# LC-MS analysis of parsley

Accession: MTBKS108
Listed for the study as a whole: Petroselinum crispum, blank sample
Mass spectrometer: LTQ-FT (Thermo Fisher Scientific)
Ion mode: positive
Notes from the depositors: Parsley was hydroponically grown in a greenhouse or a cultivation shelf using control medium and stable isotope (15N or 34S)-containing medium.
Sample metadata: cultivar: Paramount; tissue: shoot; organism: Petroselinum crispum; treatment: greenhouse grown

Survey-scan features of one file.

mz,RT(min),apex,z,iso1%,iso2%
383.0771,12.94,4.6e4,-,-,-
552.5294,12.94,3.4e4,-,-,-
442.0253,12.94,2.8e4,-,-,-
409.2819,12.94,2.6e4,-,-,-
523.1867,12.97,5.3e4,-,-,-
361.1339,12.97,4.0e4,-,-,-
325.1068,12.97,3.9e4,-,-,-
480.4664,12.97,2.9e4,-,-,-
685.2587,12.97,2.5e4,-,-,-
289.0917,13.00,9.7e4,-,-,-
581.6342,13.00,7.1e4,-,-,-
687.1740,13.00,5.3e4,-,-,-
480.4817,13.00,5.1e4,-,-,-
847.2922,13.00,4.9e4,1,37,-
381.0736,13.00,4.5e4,-,-,-
552.5510,13.00,4.0e4,-,-,-
1105.0633,13.00,3.8e4,-,-,-
850.0608,13.00,3.7e4,-,-,-
442.0437,13.00,3.2e4,-,-,-
204.0865,13.00,3.1e4,-,-,-
581.6234,13.03,7.2e4,-,-,-
526.2277,13.03,7.2e4,-,-,-
1027.3555,13.03,6.3e4,-,-,-
480.4755,13.03,5.5e4,-,-,-
613.9327,13.03,5.3e4,-,-,-
552.5417,13.03,4.7e4,-,-,-
1369.4714,13.03,4.3e4,-,-,-
1381.3081,13.03,3.8e4,-,-,-
381.0679,13.03,3.6e4,-,-,-
442.0399,13.03,3.6e4,-,-,-
307.1023,13.03,3.4e4,-,-,-
334.8781,13.03,3.2e4,-,-,-
409.2980,13.03,3.2e4,-,-,-
789.3438,13.03,2.7e4,-,-,-
1198.4129,13.03,2.6e4,2,124,-
650.0462,13.06,6.6e4,-,-,-
811.2707,13.06,5.6e4,1,44,-
690.6716,13.06,4.6e4,-,-,-
736.7168,13.06,4.6e4,-,-,-
736.7282,13.06,4.4e4,-,-,-
